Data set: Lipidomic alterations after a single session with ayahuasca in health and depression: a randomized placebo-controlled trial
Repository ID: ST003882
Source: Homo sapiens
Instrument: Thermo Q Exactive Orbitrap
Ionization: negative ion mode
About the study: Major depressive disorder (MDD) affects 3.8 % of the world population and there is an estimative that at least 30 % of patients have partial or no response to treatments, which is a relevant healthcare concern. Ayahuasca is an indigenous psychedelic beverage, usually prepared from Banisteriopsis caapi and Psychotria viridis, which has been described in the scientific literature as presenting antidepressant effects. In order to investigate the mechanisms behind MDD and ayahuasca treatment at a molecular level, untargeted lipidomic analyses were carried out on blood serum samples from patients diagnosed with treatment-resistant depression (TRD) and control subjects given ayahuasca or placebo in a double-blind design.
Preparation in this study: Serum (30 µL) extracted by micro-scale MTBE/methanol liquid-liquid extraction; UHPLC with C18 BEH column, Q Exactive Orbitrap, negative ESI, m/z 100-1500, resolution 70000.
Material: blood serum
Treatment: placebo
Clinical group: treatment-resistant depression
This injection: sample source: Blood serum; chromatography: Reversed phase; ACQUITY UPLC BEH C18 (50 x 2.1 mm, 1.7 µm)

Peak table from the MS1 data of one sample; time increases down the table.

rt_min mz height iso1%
1.52 549.2949 3.4e5 25
1.52 413.1972 2.5e5 22
1.52 817.2025 1.7e5 -
1.54 512.8385 1.1e5 -
1.54 298.2469 8.0e4 -
1.55 469.1401 3.3e5 20
1.55 330.9559 1.5e5 -
1.55 385.9705 1.1e5 -
1.56 469.2841 2.6e5 -
1.56 431.1840 1.3e5 -
1.56 499.1715 1.1e5 -
1.56 207.0121 1.0e5 -
1.56 537.3466 9.3e4 -
1.56 881.2141 9.1e4 -
1.57 125.9001 1.1e5 -
1.57 129.0194 8.6e4 -
1.57 197.0972 8.3e4 -
1.57 263.1654 8.1e4 -
1.57 361.1869 7.7e4 -
1.58 293.1247 4.1e5 -
1.58 141.0118 3.3e5 -
1.58 372.8656 1.1e5 -
1.58 146.9717 9.5e4 -
1.60 113.0609 8.9e4 -
1.63 275.2019 7.9e4 -
1.65 336.8938 8.4e4 -
1.66 689.1766 1.2e5 -
1.66 436.8583 8.0e4 -
1.66 452.8727 7.7e4 -
1.67 209.9690 3.8e5 -
1.67 572.8053 1.1e5 -
1.70 457.2358 1.3e5 -
1.70 270.8986 9.0e4 -
1.70 406.9362 8.4e4 -
1.71 546.2591 1.5e5 -
1.71 207.0463 9.5e4 -
1.72 753.1886 2.0e5 -
1.72 365.8888 8.5e4 -
1.73 315.9272 3.2e5 -
1.73 311.9016 2.7e5 -
1.73 312.8989 2.1e5 -
1.73 415.8868 1.1e5 -
1.73 371.1707 9.6e4 -
1.73 125.9002 9.3e4 -
1.75 859.5290 1.4e5 58
1.75 469.8854 1.2e5 -
1.75 218.9634 9.3e4 -
1.76 434.8613 3.7e5 -
1.76 293.8912 2.5e5 -
1.76 289.9087 8.2e4 -
1.77 269.2488 4.2e5 -
1.77 346.8787 2.1e5 -
1.77 172.9501 8.6e4 -
1.77 257.2397 7.9e4 -
1.78 292.9460 4.7e5 -
1.78 434.2392 8.1e4 -
1.78 543.2842 7.8e4 -
1.79 561.3071 2.0e5 36
1.79 188.8976 1.4e5 -
1.79 348.8757 1.2e5 -
1.81 391.9083 5.0e5 -
1.81 433.9552 9.0e4 -
1.82 433.2358 2.9e5 -
1.82 817.2021 1.8e5 31
1.82 295.9203 1.4e5 -
1.82 393.9046 1.2e5 -
1.82 442.8666 9.2e4 -
1.82 494.8281 7.9e4 -
1.83 251.2017 1.9e5 -
1.83 334.8966 1.8e5 -
1.86 141.0629 2.5e5 -
1.86 144.0277 1.9e5 -
1.87 140.9735 3.0e5 -
1.87 146.9600 1.3e5 -
1.87 474.9080 9.8e4 -
1.88 295.1191 5.1e5 16
1.88 881.2132 1.9e5 -
1.88 355.1405 1.3e5 -
1.88 168.0026 9.3e4 -
1.88 337.9653 7.7e4 -
1.90 336.9096 4.0e5 18
1.90 582.9183 2.8e5 -
1.90 238.9937 1.5e5 -
1.90 492.9903 9.3e4 -
1.90 183.0048 8.5e4 -
1.90 415.2338 8.2e4 -
1.90 426.9334 8.1e4 -
1.91 402.9999 4.7e5 -
1.91 522.9522 4.2e5 -
1.91 200.9452 3.9e5 -
1.91 500.9160 3.9e5 24
1.91 362.9818 3.8e5 -
1.91 537.0170 3.0e5 -
1.91 485.0031 2.9e5 -
1.91 496.8901 2.6e5 -
1.91 604.9555 2.5e5 -
1.91 181.0095 2.4e5 -
1.91 255.9602 2.4e5 27
1.91 715.0386 2.4e5 -
1.91 194.9397 2.2e5 -
